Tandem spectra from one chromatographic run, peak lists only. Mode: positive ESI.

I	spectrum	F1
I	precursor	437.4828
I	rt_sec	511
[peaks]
(95.080; 661)
(135.059; 848)
(148.097; 695)
(156.051; 1000)
(157.112; 780)
(161.128; 661)
(186.985; 712)
(283.240; 661)
(295.192; 712)
(299.202; 678)
(317.180; 831)
(345.287; 763)
(356.397; 712)
(363.111; 729)
(365.177; 644)
(369.192; 864)
(388.090; 729)
(393.183; 881)
(395.225; 848)
(398.261; 814)
(399.147; 695)
(399.402; 661)
(406.857; 864)
(421.291; 915)
(426.773; 1000)
(431.820; 814)
(434.769; 712)
(435.275; 678)
END

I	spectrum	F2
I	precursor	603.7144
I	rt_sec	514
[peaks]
(108.088; 741)
(135.053; 914)
(158.966; 862)
(179.178; 897)
(181.060; 758)
(221.116; 741)
(240.085; 707)
(244.175; 775)
(271.153; 707)
(271.176; 914)
(285.150; 828)
(299.110; 1000)
(301.213; 931)
(313.273; 810)
(318.152; 862)
(415.160; 741)
(427.256; 775)
(434.165; 845)
(470.269; 724)
(478.787; 793)
(518.344; 793)
(542.392; 931)
(561.278; 845)
(578.356; 862)
(589.782; 775)
(600.349; 828)
(600.483; 845)
(601.413; 862)
END

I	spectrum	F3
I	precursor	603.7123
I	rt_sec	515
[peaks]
(101.009; 543)
(107.081; 617)
(143.108; 556)
(163.904; 642)
(179.098; 543)
(229.084; 482)
(251.165; 568)
(288.125; 556)
(293.105; 482)
(297.282; 543)
(301.161; 482)
(313.274; 839)
(314.282; 1000)
(338.127; 568)
(347.244; 580)
(403.202; 506)
(417.203; 568)
(473.417; 482)
(521.330; 617)
(552.641; 642)
(567.266; 568)
(568.840; 543)
(570.426; 568)
(583.157; 482)
(586.499; 580)
(598.752; 482)
(600.532; 605)
(601.424; 716)
END

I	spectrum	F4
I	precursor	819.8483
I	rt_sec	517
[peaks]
(158.958; 549)
(184.069; 505)
(191.182; 570)
(226.955; 656)
(255.185; 527)
(258.121; 559)
(275.195; 516)
(284.045; 592)
(313.278; 957)
(326.118; 527)
(345.160; 871)
(442.865; 527)
(463.172; 549)
(469.264; 634)
(497.304; 860)
(498.310; 839)
(598.361; 742)
(647.343; 613)
(665.317; 516)
(668.410; 602)
(735.447; 882)
(773.444; 613)
(776.460; 538)
(798.462; 516)
(809.572; 721)
(817.470; 721)
(817.528; 1000)
(817.667; 645)
END

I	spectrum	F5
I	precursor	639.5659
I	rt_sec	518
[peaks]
(451.213; 826)
(452.216; 442)
(465.229; 575)
(466.235; 493)
(467.242; 316)
(467.360; 218)
(476.241; 204)
(477.258; 404)
(493.255; 820)
(494.265; 218)
(503.246; 599)
(509.218; 277)
(521.250; 416)
(522.258; 224)
(523.233; 499)
(524.269; 218)
(526.257; 221)
(537.244; 431)
(538.256; 982)
(539.257; 728)
(547.229; 366)
(565.244; 1000)
(566.244; 398)
(596.282; 254)
(621.276; 221)
(621.486; 189)
(637.264; 407)
(637.408; 201)
END

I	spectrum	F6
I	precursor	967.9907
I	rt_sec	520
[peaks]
(195.067; 322)
(249.163; 356)
(256.964; 369)
(287.209; 322)
(319.121; 416)
(347.092; 564)
(348.090; 336)
(363.088; 785)
(364.094; 349)
(431.176; 322)
(463.146; 336)
(493.358; 329)
(526.337; 342)
(659.354; 624)
(660.348; 436)
(689.337; 342)
(690.299; 322)
(731.377; 537)
(801.481; 456)
(839.479; 966)
(840.482; 1000)
(879.499; 725)
(880.497; 349)
(897.523; 443)
(921.530; 685)
(922.520; 383)
(923.511; 396)
(949.553; 423)
END

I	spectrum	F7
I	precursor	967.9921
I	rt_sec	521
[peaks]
(217.135; 106)
(226.946; 163)
(288.935; 104)
(313.273; 197)
(332.206; 106)
(347.089; 159)
(349.104; 137)
(363.096; 235)
(583.224; 100)
(589.244; 104)
(595.554; 98)
(659.359; 464)
(660.367; 289)
(665.276; 121)
(693.313; 125)
(731.376; 135)
(787.491; 127)
(827.341; 106)
(839.482; 297)
(840.480; 151)
(841.463; 155)
(880.490; 114)
(921.513; 1000)
(922.525; 444)
(923.525; 149)
(924.533; 133)
(949.542; 153)
(950.558; 221)
END

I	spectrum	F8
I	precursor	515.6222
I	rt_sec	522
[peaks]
(71.954; 587)
(133.114; 619)
(134.999; 682)
(239.083; 651)
(242.923; 777)
(247.096; 619)
(264.014; 619)
(285.237; 651)
(297.782; 762)
(313.216; 587)
(317.169; 603)
(339.187; 714)
(359.201; 730)
(363.392; 635)
(373.336; 984)
(380.180; 682)
(396.159; 921)
(402.062; 1000)
(417.318; 587)
(453.780; 619)
(477.423; 762)
(483.398; 619)
(489.168; 682)
(492.762; 746)
(500.268; 667)
(512.308; 714)
(512.836; 667)
(513.322; 651)
END

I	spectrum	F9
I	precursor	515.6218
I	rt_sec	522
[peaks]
(190.121; 418)
(219.137; 409)
(241.112; 409)
(243.946; 409)
(287.087; 509)
(299.257; 754)
(304.133; 418)
(312.962; 554)
(343.968; 418)
(359.186; 445)
(359.216; 454)
(371.217; 527)
(383.891; 500)
(403.228; 463)
(404.448; 418)
(438.203; 427)
(453.776; 663)
(455.419; 545)
(468.233; 518)
(485.759; 527)
(492.726; 436)
(494.743; 463)
(501.420; 545)
(504.242; 427)
(510.431; 573)
(511.815; 600)
(512.317; 418)
(512.826; 1000)
END

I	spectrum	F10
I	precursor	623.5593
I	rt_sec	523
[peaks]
(144.080; 199)
(164.920; 343)
(177.124; 225)
(220.931; 250)
(239.237; 246)
(261.144; 229)
(364.732; 212)
(408.287; 229)
(434.727; 225)
(452.179; 263)
(465.383; 216)
(486.208; 318)
(492.253; 330)
(504.241; 271)
(511.169; 237)
(519.240; 220)
(531.233; 597)
(532.245; 301)
(533.241; 233)
(536.244; 216)
(549.243; 1000)
(550.263; 267)
(559.232; 783)
(560.229; 368)
(587.882; 301)
(591.256; 614)
(592.262; 555)
(621.381; 305)
END

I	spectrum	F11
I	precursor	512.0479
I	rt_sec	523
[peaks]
(220.940; 631)
(243.230; 708)
(274.148; 615)
(299.260; 677)
(306.832; 600)
(321.072; 708)
(343.186; 615)
(360.042; 785)
(363.126; 631)
(394.766; 677)
(406.210; 646)
(415.803; 584)
(432.229; 785)
(436.289; 600)
(453.788; 739)
(467.785; 646)
(470.703; 815)
(486.781; 662)
(492.183; 631)
(492.245; 739)
(495.309; 739)
(500.821; 631)
(501.337; 815)
(502.304; 646)
(509.291; 800)
(509.348; 662)
(509.582; 1000)
(510.438; 708)
END

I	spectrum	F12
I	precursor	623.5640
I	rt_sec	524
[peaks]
(290.150; 101)
(459.221; 117)
(461.222; 141)
(476.222; 237)
(485.232; 237)
(486.206; 134)
(487.205; 98)
(489.234; 168)
(492.256; 96)
(503.242; 93)
(504.245; 136)
(515.243; 283)
(520.206; 101)
(521.250; 190)
(522.260; 141)
(531.237; 363)
(532.243; 270)
(533.240; 99)
(535.231; 266)
(537.825; 91)
(549.248; 1000)
(550.250; 448)
(559.229; 589)
(560.232; 141)
(563.263; 138)
(591.254; 435)
(592.259; 245)
(621.476; 101)
END

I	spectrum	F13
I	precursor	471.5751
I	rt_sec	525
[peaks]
(115.076; 773)
(177.087; 636)
(190.006; 591)
(201.009; 576)
(210.106; 727)
(230.117; 743)
(254.152; 743)
(256.983; 591)
(276.115; 621)
(313.208; 1000)
(330.984; 591)
(339.843; 667)
(343.138; 727)
(358.153; 758)
(376.217; 621)
(381.920; 667)
(394.311; 697)
(402.305; 591)
(406.876; 606)
(407.370; 697)
(410.799; 667)
(410.948; 773)
(427.748; 591)
(438.256; 561)
(448.176; 955)
(464.022; 925)
(468.349; 727)
(469.288; 561)
END

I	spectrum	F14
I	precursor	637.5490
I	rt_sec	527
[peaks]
(167.111; 81)
(225.169; 96)
(280.257; 129)
(294.932; 91)
(343.197; 87)
(353.313; 89)
(371.159; 84)
(419.223; 87)
(421.238; 81)
(430.912; 94)
(437.228; 81)
(476.215; 92)
(491.248; 350)
(492.246; 219)
(501.230; 106)
(505.252; 136)
(514.440; 81)
(535.230; 92)
(550.259; 1000)
(551.261; 516)
(563.230; 99)
(565.294; 91)
(577.249; 170)
(603.447; 82)
(616.514; 81)
(627.267; 82)
(634.371; 86)
(635.488; 86)
END

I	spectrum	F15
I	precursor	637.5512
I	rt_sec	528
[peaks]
(491.243; 306)
(492.246; 101)
(501.228; 110)
(502.232; 52)
(505.260; 50)
(506.263; 53)
(535.236; 123)
(536.236; 57)
(550.257; 1000)
(551.260; 402)
(552.262; 78)
(563.227; 148)
(564.232; 57)
END

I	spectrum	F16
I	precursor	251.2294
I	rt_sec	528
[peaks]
(153.093; 1000)
(153.125; 678)
(156.893; 645)
(208.098; 661)
(210.095; 564)
(215.082; 790)
(222.104; 855)
(229.096; 855)
(230.093; 629)
(237.096; 661)
(237.185; 645)
(238.121; 629)
(249.143; 790)
(249.177; 597)
END

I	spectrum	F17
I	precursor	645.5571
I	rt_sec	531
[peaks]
(164.071; 89)
(310.156; 113)
(485.220; 100)
(497.224; 97)
(499.203; 115)
(511.246; 231)
(514.240; 123)
(522.198; 96)
(523.206; 94)
(527.237; 102)
(529.259; 183)
(533.254; 174)
(537.224; 1000)
(538.228; 601)
(554.237; 120)
(555.240; 276)
(556.228; 134)
(557.229; 107)
(572.232; 136)
(573.246; 182)
(581.218; 391)
(582.222; 242)
(582.914; 96)
(602.285; 94)
(627.258; 451)
(627.342; 91)
(628.254; 124)
(642.475; 105)
END

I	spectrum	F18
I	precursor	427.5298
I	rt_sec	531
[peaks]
(165.172; 766)
(191.143; 672)
(207.137; 656)
(232.071; 719)
(257.250; 547)
(276.223; 797)
(276.724; 750)
(285.724; 813)
(291.739; 875)
(295.191; 750)
(296.202; 594)
(297.195; 688)
(298.204; 781)
(313.226; 640)
(314.195; 578)
(327.288; 594)
(331.226; 578)
(342.103; 672)
(343.193; 625)
(366.372; 640)
(377.268; 578)
(384.222; 594)
(385.170; 625)
(405.730; 828)
(419.704; 734)
(424.778; 672)
(425.235; 640)
(425.288; 1000)
END

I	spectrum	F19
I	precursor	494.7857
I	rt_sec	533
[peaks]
(46.025; 863)
(112.989; 548)
(142.936; 603)
(148.921; 548)
(153.006; 685)
(154.020; 562)
(191.030; 644)
(201.083; 534)
(209.078; 548)
(242.285; 1000)
(277.260; 534)
(279.033; 521)
(286.312; 698)
(294.249; 548)
(318.790; 616)
(331.147; 603)
(339.055; 589)
(349.314; 507)
(359.212; 562)
(369.758; 521)
(371.129; 534)
(384.331; 616)
(404.212; 507)
(414.133; 712)
(431.179; 534)
(466.706; 630)
(479.312; 548)
(492.360; 521)
END

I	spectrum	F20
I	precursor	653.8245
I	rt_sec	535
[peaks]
(106.072; 746)
(129.068; 797)
(146.134; 780)
(175.151; 847)
(191.104; 1000)
(195.019; 763)
(204.104; 831)
(235.123; 712)
(236.122; 899)
(313.268; 746)
(321.684; 814)
(348.878; 763)
(359.211; 763)
(365.297; 729)
(380.249; 882)
(399.197; 746)
(438.155; 814)
(464.883; 847)
(475.328; 712)
(534.571; 712)
(538.350; 712)
(565.343; 780)
(571.334; 780)
(600.491; 763)
(611.047; 864)
(635.410; 882)
(637.966; 763)
(651.424; 916)
END

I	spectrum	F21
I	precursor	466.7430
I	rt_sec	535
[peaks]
(95.099; 600)
(121.062; 728)
(151.002; 543)
(151.073; 629)
(157.117; 500)
(158.993; 543)
(238.105; 685)
(257.056; 557)
(288.048; 500)
(291.255; 685)
(297.077; 557)
(331.211; 543)
(341.318; 571)
(355.030; 500)
(372.140; 571)
(384.201; 500)
(390.094; 543)
(394.733; 586)
(419.181; 500)
(427.113; 672)
(447.245; 514)
(464.386; 1000)
(465.209; 629)
END

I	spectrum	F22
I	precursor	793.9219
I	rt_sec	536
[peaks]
(132.087; 253)
(137.092; 259)
(184.111; 278)
(235.914; 284)
(249.915; 352)
(313.266; 364)
(373.097; 272)
(380.210; 296)
(389.399; 377)
(408.309; 315)
(420.306; 266)
(455.272; 321)
(473.330; 284)
(497.306; 506)
(540.365; 266)
(545.972; 278)
(575.356; 266)
(725.513; 1000)
(725.651; 278)
(747.375; 266)
(754.529; 309)
(773.438; 284)
(773.637; 266)
(781.455; 315)
(790.484; 333)
(790.553; 340)
(790.856; 395)
(791.563; 303)
END

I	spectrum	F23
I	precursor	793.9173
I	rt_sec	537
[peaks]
(105.080; 270)
(133.096; 356)
(152.080; 293)
(176.100; 247)
(188.063; 224)
(198.096; 287)
(236.133; 299)
(252.167; 236)
(313.276; 379)
(335.229; 253)
(372.145; 253)
(469.268; 322)
(491.318; 270)
(501.350; 241)
(520.292; 224)
(527.369; 241)
(544.361; 259)
(582.289; 264)
(583.432; 241)
(595.257; 241)
(654.268; 241)
(694.508; 253)
(711.634; 282)
(725.514; 782)
(726.524; 1000)
(727.538; 299)
(777.601; 293)
(791.546; 529)
END

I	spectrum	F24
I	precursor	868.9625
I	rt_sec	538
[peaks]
(60.062; 616)
(128.953; 640)
(169.108; 512)
(181.081; 570)
(184.884; 523)
(202.071; 547)
(240.189; 500)
(253.151; 512)
(267.156; 698)
(315.082; 581)
(323.175; 663)
(337.116; 651)
(391.193; 616)
(416.201; 616)
(443.190; 605)
(494.552; 558)
(494.747; 523)
(498.317; 512)
(499.152; 512)
(598.457; 744)
(668.418; 651)
(675.314; 512)
(697.165; 512)
(717.161; 535)
(864.536; 1000)
(864.630; 640)
(865.533; 616)
(866.605; 605)
END

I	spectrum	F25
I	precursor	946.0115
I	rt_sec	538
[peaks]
(90.979; 700)
(147.113; 700)
(198.974; 767)
(228.102; 867)
(259.171; 817)
(260.171; 834)
(264.285; 750)
(271.162; 1000)
(291.141; 984)
(316.213; 683)
(345.098; 717)
(352.068; 750)
(372.326; 951)
(403.208; 850)
(409.401; 817)
(430.766; 700)
(438.103; 783)
(483.136; 683)
(530.284; 750)
(552.886; 700)
(605.399; 683)
(638.385; 683)
(644.291; 717)
(653.557; 884)
(725.514; 683)
(896.096; 717)
(925.364; 750)
(943.606; 884)
END

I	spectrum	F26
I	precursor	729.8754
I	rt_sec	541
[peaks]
(212.206; 74)
(223.022; 65)
(230.214; 74)
(305.172; 60)
(313.273; 59)
(325.240; 59)
(348.155; 66)
(362.964; 68)
(381.132; 60)
(411.199; 74)
(438.495; 60)
(469.282; 180)
(470.276; 134)
(491.205; 63)
(498.313; 156)
(499.317; 102)
(503.247; 68)
(519.300; 79)
(568.506; 69)
(573.408; 66)
(698.533; 82)
(701.476; 71)
(710.601; 78)
(718.730; 79)
(725.527; 165)
(726.525; 1000)
(727.448; 147)
(727.528; 368)
END

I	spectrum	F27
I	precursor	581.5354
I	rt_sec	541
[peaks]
(142.943; 199)
(303.163; 192)
(412.350; 192)
(421.256; 222)
(421.410; 211)
(423.676; 226)
(435.218; 272)
(449.230; 192)
(476.222; 763)
(477.227; 253)
(477.268; 199)
(478.239; 295)
(494.267; 215)
(503.245; 280)
(509.282; 215)
(521.254; 487)
(524.236; 230)
(532.470; 222)
(535.229; 303)
(549.249; 1000)
(550.251; 774)
(551.269; 345)
(552.255; 337)
(553.289; 383)
(554.280; 192)
(562.510; 395)
(578.436; 203)
(579.233; 713)
END

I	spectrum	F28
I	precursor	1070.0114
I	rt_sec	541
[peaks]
(533.256; 120)
(534.257; 72)
(535.271; 1000)
(536.275; 360)
(537.277; 80)
END

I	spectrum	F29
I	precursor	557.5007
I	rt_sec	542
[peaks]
(101.107; 488)
(184.877; 537)
(237.916; 476)
(256.267; 829)
(281.104; 524)
(285.121; 634)
(312.246; 634)
(314.270; 561)
(369.131; 634)
(394.237; 573)
(412.314; 597)
(426.741; 537)
(469.358; 512)
(487.881; 512)
(515.439; 597)
(516.261; 500)
(516.316; 476)
(527.375; 561)
(534.344; 537)
(538.228; 476)
(539.237; 561)
(540.239; 476)
(541.798; 573)
(543.457; 573)
(547.352; 488)
(555.238; 744)
(555.386; 1000)
(555.420; 890)
END

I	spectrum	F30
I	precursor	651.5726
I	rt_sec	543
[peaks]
(491.242; 340)
(492.243; 124)
(493.246; 40)
(501.226; 183)
(502.231; 117)
(503.208; 51)
(505.255; 77)
(506.269; 41)
(519.236; 64)
(535.240; 73)
(536.233; 41)
(545.217; 44)
(549.247; 46)
(550.256; 1000)
(550.354; 51)
(551.261; 603)
(552.263; 100)
(553.260; 62)
(563.228; 109)
(564.232; 117)
END

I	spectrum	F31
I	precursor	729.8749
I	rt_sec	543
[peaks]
(148.002; 53)
(183.030; 65)
(211.201; 58)
(211.235; 56)
(212.211; 68)
(231.147; 53)
(256.260; 57)
(285.246; 70)
(286.242; 66)
(313.276; 114)
(425.331; 53)
(469.264; 103)
(470.276; 96)
(487.387; 54)
(498.307; 89)
(550.488; 89)
(642.146; 63)
(662.407; 79)
(696.208; 59)
(716.910; 56)
(717.288; 65)
(723.896; 59)
(725.521; 145)
(726.398; 70)
(726.523; 1000)
(727.451; 76)
(727.522; 399)
(727.890; 56)
END

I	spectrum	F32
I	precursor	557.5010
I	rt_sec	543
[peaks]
(142.935; 476)
(163.122; 417)
(167.997; 679)
(169.193; 417)
(218.116; 524)
(220.934; 440)
(255.102; 440)
(281.150; 488)
(282.246; 690)
(300.097; 500)
(316.280; 536)
(350.892; 548)
(359.182; 500)
(368.141; 607)
(447.242; 417)
(463.240; 571)
(470.211; 464)
(485.189; 559)
(514.240; 548)
(538.512; 643)
(539.232; 452)
(550.927; 476)
(554.457; 524)
(555.298; 1000)
(555.373; 500)
(555.406; 559)
(555.504; 607)
(557.504; 429)
END

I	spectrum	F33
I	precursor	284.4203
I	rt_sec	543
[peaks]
(95.092; 570)
(123.112; 418)
(125.129; 519)
(139.122; 570)
(140.067; 456)
(150.086; 468)
(163.148; 1000)
(181.984; 506)
(186.188; 582)
(199.117; 456)
(202.864; 722)
(242.126; 582)
(253.087; 481)
(258.114; 696)
END

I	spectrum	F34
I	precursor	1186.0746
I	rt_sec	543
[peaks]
(533.255; 48)
(534.258; 66)
(535.269; 251)
(536.272; 70)
(550.257; 120)
(551.261; 43)
(651.281; 1000)
(652.285; 493)
(653.284; 122)
END

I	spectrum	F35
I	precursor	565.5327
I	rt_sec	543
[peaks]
(93.071; 154)
(99.117; 189)
(153.124; 145)
(173.132; 163)
(273.213; 151)
(281.214; 151)
(311.258; 233)
(312.297; 189)
(313.278; 330)
(368.794; 145)
(446.214; 182)
(447.218; 522)
(449.232; 160)
(460.223; 352)
(461.222; 314)
(477.242; 261)
(478.227; 324)
(522.253; 220)
(533.254; 1000)
(534.249; 431)
(535.260; 475)
(537.287; 333)
(537.353; 173)
(538.291; 371)
(547.267; 553)
(551.277; 154)
(563.435; 170)
(563.609; 163)
END

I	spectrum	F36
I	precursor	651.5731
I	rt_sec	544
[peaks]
(491.244; 245)
(492.247; 123)
(501.230; 96)
(502.229; 76)
(505.256; 72)
(519.237; 47)
(535.234; 80)
(550.257; 1000)
(551.261; 393)
(552.264; 104)
(563.227; 128)
(564.231; 71)
END

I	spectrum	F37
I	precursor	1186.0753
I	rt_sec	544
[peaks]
(533.254; 68)
(534.255; 41)
(535.269; 255)
(536.271; 73)
(550.255; 103)
(551.261; 58)
(651.282; 1000)
(652.285; 498)
(653.288; 110)
END

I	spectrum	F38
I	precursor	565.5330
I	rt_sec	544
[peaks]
(95.082; 218)
(107.083; 205)
(116.062; 234)
(142.974; 197)
(226.949; 218)
(273.213; 218)
(294.939; 205)
(297.123; 230)
(311.254; 347)
(313.270; 879)
(362.922; 284)
(416.713; 218)
(433.233; 243)
(460.231; 326)
(461.231; 397)
(462.236; 284)
(463.249; 360)
(477.227; 297)
(478.229; 351)
(519.263; 360)
(533.247; 1000)
(534.256; 293)
(535.284; 226)
(547.269; 301)
(547.747; 197)
(549.488; 557)
(549.532; 213)
(563.517; 355)
END

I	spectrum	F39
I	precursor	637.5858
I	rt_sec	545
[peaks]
(362.914; 106)
(460.223; 152)
(476.218; 171)
(485.233; 143)
(486.228; 150)
(491.198; 139)
(491.250; 146)
(492.250; 176)
(503.240; 172)
(506.259; 117)
(515.244; 220)
(516.244; 127)
(521.252; 251)
(531.238; 711)
(532.238; 537)
(549.249; 1000)
(550.254; 472)
(551.259; 233)
(557.420; 124)
(559.232; 517)
(560.227; 371)
(565.240; 470)
(566.250; 411)
(591.257; 366)
(605.274; 389)
(606.282; 122)
(635.399; 171)
(635.470; 199)
END

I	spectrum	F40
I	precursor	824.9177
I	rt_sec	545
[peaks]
(158.106; 595)
(177.084; 512)
(187.107; 524)
(207.043; 619)
(219.131; 500)
(224.111; 559)
(252.148; 762)
(302.228; 512)
(313.269; 524)
(377.129; 524)
(391.259; 559)
(421.197; 512)
(425.283; 536)
(455.194; 536)
(508.415; 571)
(569.323; 571)
(579.206; 512)
(597.450; 524)
(629.123; 631)
(633.357; 524)
(654.407; 726)
(656.791; 583)
(681.305; 512)
(755.538; 559)
(775.446; 524)
(821.488; 583)
(822.499; 1000)
(822.610; 547)
END

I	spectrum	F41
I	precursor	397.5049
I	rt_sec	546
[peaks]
(114.987; 762)
(133.096; 714)
(139.966; 635)
(142.986; 683)
(146.108; 619)
(149.129; 635)
(161.091; 730)
(176.151; 603)
(178.978; 873)
(194.029; 714)
(216.178; 651)
(240.847; 699)
(255.210; 825)
(275.013; 921)
(293.032; 730)
(299.109; 619)
(308.250; 603)
(315.156; 857)
(317.173; 841)
(325.699; 714)
(329.116; 810)
(345.228; 810)
(359.226; 1000)
(365.668; 683)
(377.752; 651)
(380.247; 889)
(382.392; 683)
(395.222; 635)
END

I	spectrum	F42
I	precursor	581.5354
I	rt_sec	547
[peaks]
(239.844; 196)
(301.174; 179)
(311.924; 170)
(379.270; 190)
(421.235; 268)
(435.219; 282)
(448.228; 182)
(449.228; 383)
(450.232; 260)
(452.228; 240)
(465.220; 207)
(476.220; 341)
(477.230; 358)
(478.235; 313)
(489.230; 196)
(521.248; 525)
(522.260; 243)
(523.277; 176)
(531.240; 170)
(535.224; 469)
(537.286; 291)
(549.250; 782)
(550.257; 1000)
(553.285; 363)
(554.277; 204)
(579.245; 221)
(579.469; 176)
(579.513; 193)
END

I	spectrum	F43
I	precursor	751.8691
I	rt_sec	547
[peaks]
(96.090; 187)
(97.031; 195)
(121.098; 199)
(138.087; 231)
(155.069; 183)
(159.127; 175)
(163.148; 183)
(211.065; 203)
(226.962; 195)
(285.241; 239)
(313.273; 267)
(339.287; 183)
(469.267; 398)
(475.157; 195)
(489.200; 227)
(495.289; 506)
(497.311; 957)
(498.303; 283)
(523.328; 299)
(547.240; 179)
(673.435; 211)
(688.639; 179)
(709.378; 1000)
(710.387; 645)
(711.378; 681)
(712.388; 502)
(731.472; 187)
(749.498; 255)
END

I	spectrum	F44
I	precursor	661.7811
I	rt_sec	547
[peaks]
(135.119; 404)
(158.971; 404)
(224.090; 305)
(226.957; 359)
(237.953; 320)
(249.002; 320)
(252.266; 351)
(313.276; 458)
(385.336; 351)
(439.805; 496)
(453.484; 343)
(504.216; 305)
(509.206; 343)
(529.315; 305)
(535.275; 305)
(536.236; 328)
(537.225; 679)
(538.226; 763)
(552.274; 313)
(628.381; 343)
(643.577; 359)
(645.490; 313)
(658.488; 320)
(659.276; 1000)
(659.393; 511)
(659.478; 465)
(659.521; 610)
(659.575; 435)
END

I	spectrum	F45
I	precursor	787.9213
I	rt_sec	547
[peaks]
(107.083; 374)
(145.102; 389)
(157.098; 366)
(176.148; 359)
(212.154; 366)
(226.956; 427)
(261.170; 397)
(313.269; 710)
(344.172; 412)
(373.175; 458)
(386.262; 351)
(462.362; 359)
(466.552; 351)
(489.293; 351)
(523.321; 366)
(537.370; 412)
(573.170; 405)
(611.421; 489)
(612.446; 397)
(691.473; 351)
(699.548; 397)
(725.518; 1000)
(740.974; 351)
(760.509; 397)
(770.998; 420)
(784.383; 527)
(784.563; 427)
(785.546; 916)
END

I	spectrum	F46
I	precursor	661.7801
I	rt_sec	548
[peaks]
(110.104; 555)
(133.103; 494)
(136.134; 506)
(144.066; 617)
(145.059; 494)
(147.041; 518)
(161.129; 543)
(184.063; 654)
(191.182; 555)
(213.164; 617)
(248.099; 555)
(284.196; 506)
(305.180; 518)
(305.917; 592)
(384.085; 531)
(395.364; 728)
(464.251; 654)
(485.133; 617)
(493.205; 494)
(520.280; 568)
(528.761; 543)
(599.652; 531)
(626.512; 531)
(656.390; 753)
(658.457; 543)
(659.284; 1000)
(659.451; 568)
(660.229; 518)
END

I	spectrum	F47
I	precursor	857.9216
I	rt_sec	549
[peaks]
(105.070; 500)
(184.879; 431)
(201.125; 412)
(247.147; 431)
(263.178; 461)
(292.314; 461)
(317.201; 451)
(322.861; 480)
(327.238; 618)
(349.244; 412)
(388.267; 490)
(431.224; 471)
(486.256; 431)
(489.332; 422)
(492.260; 549)
(497.302; 422)
(525.225; 412)
(533.424; 431)
(549.253; 461)
(639.403; 579)
(670.278; 441)
(725.507; 1000)
(789.600; 598)
(821.527; 422)
(823.510; 716)
(850.564; 510)
(855.494; 549)
(855.624; 579)
END

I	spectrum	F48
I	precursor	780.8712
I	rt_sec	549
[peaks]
(143.082; 326)
(149.099; 394)
(150.009; 333)
(158.964; 333)
(159.079; 401)
(187.072; 374)
(191.102; 326)
(226.952; 1000)
(277.185; 326)
(289.182; 326)
(295.120; 306)
(308.204; 415)
(311.170; 306)
(327.177; 340)
(369.242; 299)
(400.744; 381)
(447.285; 299)
(490.169; 326)
(497.311; 476)
(507.402; 299)
(523.658; 299)
(557.210; 354)
(606.505; 422)
(682.580; 415)
(767.339; 313)
(774.544; 354)
(777.551; 456)
(778.556; 456)
END

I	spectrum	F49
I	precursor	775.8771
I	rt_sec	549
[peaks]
(111.119; 228)
(175.128; 234)
(184.071; 250)
(199.152; 250)
(200.164; 1000)
(245.096; 234)
(245.227; 234)
(247.238; 244)
(255.153; 250)
(274.228; 255)
(357.902; 277)
(380.348; 261)
(435.178; 304)
(451.360; 255)
(497.321; 326)
(520.294; 310)
(529.251; 234)
(569.275; 244)
(581.461; 266)
(592.239; 277)
(599.448; 293)
(615.504; 250)
(691.425; 299)
(704.510; 250)
(737.015; 255)
(772.397; 304)
(772.481; 255)
(773.531; 326)
END

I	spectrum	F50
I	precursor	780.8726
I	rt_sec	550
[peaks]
(145.100; 281)
(169.118; 300)
(257.194; 337)
(311.260; 319)
(313.270; 1000)
(314.277; 456)
(325.236; 369)
(343.190; 288)
(356.022; 313)
(356.194; 356)
(423.340; 575)
(473.163; 306)
(497.176; 325)
(497.300; 644)
(541.186; 350)
(562.033; 375)
(581.421; 288)
(588.505; 344)
(589.486; 337)
(613.431; 288)
(635.523; 313)
(704.667; 306)
(741.484; 306)
(777.480; 731)
(777.550; 381)
(778.549; 588)
(778.763; 294)
(778.935; 369)
END

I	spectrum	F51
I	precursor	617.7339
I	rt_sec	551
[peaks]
(118.062; 464)
(137.109; 454)
(140.114; 546)
(152.046; 577)
(178.113; 474)
(186.180; 619)
(244.961; 423)
(250.064; 454)
(274.240; 474)
(291.188; 536)
(314.275; 433)
(363.274; 423)
(387.404; 650)
(389.400; 670)
(425.434; 433)
(443.441; 763)
(444.448; 454)
(463.727; 505)
(574.513; 485)
(583.452; 464)
(587.405; 526)
(593.308; 464)
(614.434; 485)
(614.506; 443)
(615.423; 1000)
(615.506; 845)
(615.650; 505)
(615.877; 526)
END

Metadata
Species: Cyanobacteria
MS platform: maXis
Study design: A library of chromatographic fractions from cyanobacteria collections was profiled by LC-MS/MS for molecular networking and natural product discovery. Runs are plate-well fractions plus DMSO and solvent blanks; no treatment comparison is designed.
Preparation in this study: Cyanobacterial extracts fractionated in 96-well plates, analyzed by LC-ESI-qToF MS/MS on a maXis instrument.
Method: LC-ESI-qToF MS/MS, maXis
Study: Cyanobacteria
